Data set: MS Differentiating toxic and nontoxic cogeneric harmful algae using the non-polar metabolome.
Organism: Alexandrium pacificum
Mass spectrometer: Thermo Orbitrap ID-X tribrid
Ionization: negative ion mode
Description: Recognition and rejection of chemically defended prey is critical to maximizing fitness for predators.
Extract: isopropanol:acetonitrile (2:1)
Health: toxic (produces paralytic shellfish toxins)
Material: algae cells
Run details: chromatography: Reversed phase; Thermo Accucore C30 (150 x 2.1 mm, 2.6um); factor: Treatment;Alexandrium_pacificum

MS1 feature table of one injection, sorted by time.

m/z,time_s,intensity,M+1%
745.541,238,2.9e5,53
636.540,238,1.3e5,-
1040.901,239,5.9e5,70
1239.972,239,2.4e5,95
661.577,239,2.3e5,55
705.531,239,1.3e5,-
1568.096,239,1.3e5,-
772.513,239,4.8e5,35
1067.920,239,4.2e5,30
1066.917,239,3.5e5,-
836.573,239,2.7e5,-
651.484,239,2.4e5,43
864.546,239,2.1e5,49
1107.318,239,1.8e5,-
750.552,239,1.7e5,-
631.567,239,1.6e5,52
159.975,239,1.6e5,-
825.540,239,1.4e5,-
658.454,239,1.4e5,-
341.004,239,1.3e5,-
634.586,239,1.3e5,-
583.414,240,8.6e5,32
909.579,240,6.9e5,66
712.492,240,6.5e5,37
717.495,240,5.4e5,41
725.481,240,5.0e5,-
635.537,240,2.6e5,-
771.518,240,2.5e5,-
883.848,240,2.5e5,63
486.428,240,2.4e5,-
1173.713,240,2.3e5,76
173.435,240,2.2e5,-
786.529,240,1.6e5,-
807.793,240,1.4e5,59
841.547,241,6.1e5,63
985.518,241,5.3e5,67
501.396,241,3.7e5,27
383.353,241,3.4e5,-
790.561,241,2.2e5,45
1105.914,241,2.0e5,82
1318.317,241,1.3e5,-
715.500,241,2.3e5,40
681.473,241,1.9e5,-
537.426,241,1.8e5,-
637.577,242,8.5e5,-
655.515,242,6.4e5,43
835.569,242,5.5e5,-
1054.917,242,5.3e5,66
699.465,242,4.1e5,46
668.493,242,4.1e5,-
648.453,242,4.0e5,37
726.484,242,2.8e5,-
912.582,242,2.8e5,59
700.492,242,2.8e5,-
553.483,242,2.0e5,34
793.657,242,1.9e5,-
1079.955,242,1.8e5,66
724.483,242,1.6e5,-
835.704,242,1.4e5,-
784.475,242,1.3e5,-
1080.933,242,7.2e5,63
816.576,242,5.1e5,58
705.542,242,3.8e5,40
1025.254,242,2.7e5,96
551.542,242,2.7e5,-
547.511,242,2.1e5,44
751.646,242,1.7e5,-
859.667,242,1.5e5,-
889.578,242,1.4e5,-
549.454,242,1.3e5,-
889.871,242,1.2e5,-
707.583,243,1.6e5,-
973.965,243,1.6e5,-
775.682,243,1.4e5,-
681.531,243,1.3e5,-
1451.017,244,3.1e5,70
1616.114,244,1.4e5,-
552.545,244,1.4e5,-
1221.784,244,1.3e5,74
893.440,244,1.3e5,69
1593.112,245,4.6e5,84
798.573,245,3.0e5,50
1684.114,245,2.7e5,103
1030.523,245,2.5e5,66
521.459,246,8.5e5,32
621.582,246,8.0e5,-
797.516,246,4.9e5,29
465.432,246,4.1e5,35
1155.930,246,2.5e5,97
653.500,246,2.3e5,44
815.495,246,2.1e5,63
734.503,246,2.0e5,-
1610.018,246,1.8e5,105
561.419,246,1.7e5,-
925.621,246,1.6e5,75
955.508,246,6.9e5,73
652.597,246,2.2e5,-
1015.529,246,1.4e5,72
675.465,246,1.2e5,-
675.484,247,5.3e5,49
638.581,247,3.6e5,-
1531.086,247,2.2e5,121
647.562,247,2.0e5,-
971.503,247,1.8e5,87
692.592,247,1.4e5,-
736.618,247,1.3e5,-
709.635,247,1.3e5,-
714.531,247,8.6e5,53
495.454,247,8.1e5,34
663.593,247,7.3e5,-
197.808,247,4.7e5,-
873.537,247,3.9e5,50
586.483,247,3.8e5,-
637.541,247,3.8e5,38
195.811,247,3.1e5,-
725.547,247,2.4e5,45
535.511,247,2.0e5,-
199.805,247,2.0e5,-
516.428,247,1.9e5,-
553.428,247,1.8e5,-
1213.903,247,1.7e5,64
661.468,247,1.5e5,-
827.547,247,1.3e5,74
609.582,247,1.3e5,-
740.547,247,1.2e5,71
723.662,247,1.2e5,-
551.470,248,2.6e5,49
591.535,248,2.0e5,-
745.526,248,2.0e5,-
752.500,248,1.5e5,-
995.631,248,1.4e5,-
841.657,248,1.4e5,-
663.557,248,1.4e5,-
707.489,248,1.3e5,-
721.461,248,3.5e5,60
1571.055,248,2.5e5,76
703.625,248,2.3e5,48
817.657,248,2.1e5,50
619.530,248,1.6e5,-
367.264,249,7.2e5,34
807.575,249,4.9e5,-
586.484,249,4.1e5,59
1034.526,249,2.7e5,78
623.598,249,2.0e5,58
231.932,249,1.9e5,-
567.499,249,1.7e5,-
565.483,249,1.7e5,-
693.604,249,2.9e5,-
887.518,249,2.4e5,58
170.833,249,1.3e5,-
647.508,250,5.1e5,-
890.525,250,3.9e5,50
702.531,250,2.6e5,60
845.467,250,2.3e5,56
622.460,250,2.0e5,53
776.532,250,1.9e5,55
1597.070,250,1.9e5,79
858.610,251,5.7e5,54
812.509,251,1.9e5,67
599.433,251,1.4e5,-
600.499,251,1.2e5,-
788.524,251,6.8e5,49
762.508,251,3.9e5,51
936.515,251,1.4e5,-
636.476,251,1.2e5,-
847.558,252,3.8e5,44
662.476,252,3.5e5,36
699.464,252,2.0e5,-
870.593,253,3.0e5,44
849.585,253,1.4e5,-
505.011,253,1.2e5,-
651.593,253,5.0e5,-
861.560,253,3.2e5,54
816.576,253,3.2e5,51
838.569,253,2.8e5,52
673.449,253,2.2e5,-
804.509,253,1.3e5,-
610.460,254,4.1e5,43
700.484,254,2.7e5,-
771.518,254,2.4e5,47
758.519,254,1.9e5,-
758.579,254,1.7e5,-
699.466,254,1.7e5,-
724.573,254,1.5e5,73
505.427,254,1.3e5,-
779.604,254,4.0e5,42
734.467,254,3.0e5,45
593.515,254,2.7e5,44
743.532,254,2.2e5,38
657.473,254,1.7e5,67
727.515,255,7.5e5,46
495.443,255,7.3e5,37
495.454,255,4.6e5,25
702.503,255,2.9e5,-
815.641,255,1.9e5,47
649.468,255,1.7e5,-
601.468,255,1.4e5,-
1015.530,255,1.3e5,88
1466.101,255,1.3e5,-
535.474,256,8.9e5,41
697.460,256,7.3e5,36
465.432,256,5.7e5,41
945.577,256,4.3e5,73
821.467,256,4.1e5,66
917.544,256,4.0e5,36
674.468,256,3.9e5,-
425.400,256,2.3e5,-
631.458,256,1.9e5,-
700.464,256,1.7e5,-
807.672,256,1.7e5,-
810.538,256,1.7e5,-
901.620,256,1.5e5,-
949.620,256,1.5e5,-
527.463,256,1.4e5,-
678.576,256,1.3e5,-
158.975,256,9.0e5,-
760.513,256,6.6e5,37
787.514,256,4.8e5,-
622.586,256,3.5e5,24
767.532,256,2.4e5,54
911.520,256,2.2e5,-
383.353,256,1.5e5,-
819.484,256,1.3e5,-
724.480,256,1.3e5,-
789.510,256,1.3e5,-
633.582,257,4.5e5,45
1397.974,257,1.9e5,87
828.621,257,1.5e5,-
1000.537,257,1.4e5,-
1058.579,257,1.3e5,-
843.560,257,1.3e5,58
565.556,257,4.6e5,45
693.542,257,2.3e5,41
627.484,257,1.6e5,-
922.552,257,1.3e5,-
806.543,258,6.2e5,48
760.522,258,2.6e5,-
651.558,258,2.5e5,47
1065.635,258,1.9e5,-
838.515,258,1.4e5,-
1287.732,258,1.4e5,77
1423.974,258,1.3e5,-
1121.333,258,2.9e5,37
933.539,258,2.0e5,51
1623.158,258,1.9e5,94
677.499,258,1.6e5,-
227.181,258,1.5e5,-
467.448,259,4.7e5,-
1333.000,259,4.1e5,69
1423.054,259,3.8e5,67
1342.025,259,6.5e5,105
841.536,259,4.7e5,48
714.508,259,4.0e5,36
299.099,259,3.4e5,-
830.592,259,2.5e5,57
1480.075,259,2.4e5,78
927.636,259,2.1e5,76
749.666,259,1.9e5,-
199.805,259,1.6e5,-
1321.069,259,1.4e5,85
505.011,259,1.3e5,-
1272.017,260,2.6e5,97
197.808,260,2.4e5,-
951.636,260,1.6e5,94
675.629,260,1.3e5,-
840.530,260,2.8e5,-
777.589,260,2.4e5,-
195.811,260,2.4e5,-
763.646,260,2.0e5,-
806.484,260,1.8e5,-
720.623,260,1.8e5,-
1383.016,261,8.9e5,98
632.456,261,6.3e5,40
549.490,261,5.4e5,-
600.499,261,3.5e5,33
702.531,261,3.4e5,48
521.470,261,3.0e5,50
691.661,261,2.4e5,51
823.558,261,2.2e5,60
689.645,261,2.1e5,61
714.532,261,1.7e5,56
468.451,261,1.6e5,-
713.492,261,1.3e5,55
761.594,261,1.3e5,47
749.473,262,4.1e5,50
170.833,262,3.6e5,-
168.836,262,2.4e5,-
172.830,262,2.4e5,-
1241.933,262,2.3e5,90
482.467,262,2.2e5,-
999.534,262,1.8e5,-
853.563,262,1.7e5,-
273.187,262,1.6e5,-
1009.555,262,1.5e5,69
173.436,262,1.5e5,-
1421.000,262,1.4e5,66
483.454,262,2.2e5,-
1524.005,262,1.4e5,77
743.532,263,7.9e5,39
611.453,263,5.1e5,41
869.500,263,2.2e5,53
774.495,263,2.2e5,60
255.233,263,2.1e5,-
651.531,263,1.3e5,-
819.672,263,1.3e5,-
1498.005,263,2.0e5,102
480.451,264,1.7e5,-
821.534,264,1.6e5,58
590.506,264,7.1e5,19
658.472,264,4.3e5,37
721.503,264,3.6e5,57
664.597,264,3.2e5,-
705.531,264,3.0e5,40
537.490,264,2.6e5,-
614.498,264,2.2e5,-
1197.871,264,1.7e5,52
1354.999,265,2.1e5,104
650.468,265,6.9e5,-
772.522,265,3.8e5,56
173.435,265,3.3e5,-
734.499,265,1.5e5,-
1068.954,265,1.5e5,-
1074.872,265,1.4e5,66
1347.957,265,1.3e5,114
660.501,266,8.8e5,33
535.474,266,5.1e5,-
367.264,266,4.5e5,-
1099.664,266,4.0e5,64
1118.934,266,3.5e5,79
728.547,266,2.6e5,42
659.505,266,2.1e5,-
997.519,266,1.8e5,-
1260.016,266,1.7e5,105
1139.033,266,1.7e5,72
538.493,266,1.5e5,-
1204.953,266,1.4e5,-
411.384,266,1.3e5,-
1184.997,266,1.3e5,-
479.448,267,5.1e5,-
915.545,267,2.5e5,79
636.277,267,2.2e5,-
345.104,267,2.1e5,-
747.651,267,2.0e5,-
642.490,267,1.8e5,-
1185.994,267,4.6e5,84
1286.032,267,2.9e5,73
552.465,267,2.7e5,-
692.628,267,2.5e5,-
607.458,267,1.8e5,-
835.703,267,1.8e5,-
833.724,267,1.3e5,-
765.625,267,1.2e5,-
677.547,268,5.9e5,46
746.488,268,4.3e5,34
689.511,268,2.6e5,58
841.522,268,3.4e5,-
688.425,268,2.2e5,-
709.635,268,1.4e5,-
1337.026,269,5.4e5,78
1213.984,269,3.4e5,84
1125.680,269,3.0e5,64
837.529,269,2.9e5,53
630.487,269,2.3e5,-
777.698,269,1.8e5,-
815.506,269,1.7e5,-
798.537,269,7.9e5,57
485.274,269,4.0e5,-
791.677,269,3.2e5,46
689.547,269,3.2e5,-
793.514,269,2.7e5,-
731.522,269,2.4e5,54
873.459,269,2.1e5,-
761.667,269,2.1e5,-
523.359,269,1.7e5,-
159.975,269,1.7e5,-
991.634,269,1.5e5,54
789.662,269,1.4e5,-
735.615,269,1.4e5,-
807.709,269,1.4e5,-
1294.075,269,1.3e5,-
819.709,269,1.3e5,-
649.614,270,8.1e5,42
691.563,270,6.4e5,38
594.554,270,6.3e5,-
846.535,270,4.9e5,38
928.835,270,4.3e5,73
505.351,270,4.1e5,38
749.666,270,3.0e5,51
777.661,270,2.7e5,60
967.634,270,2.6e5,85
707.619,270,2.3e5,44
479.352,270,1.9e5,-
793.693,270,1.8e5,-
737.630,270,1.8e5,-
821.688,270,1.7e5,80
764.686,270,1.4e5,-
917.618,270,1.4e5,84
1329.024,270,1.4e5,-
750.634,270,1.4e5,-
705.604,270,1.4e5,-
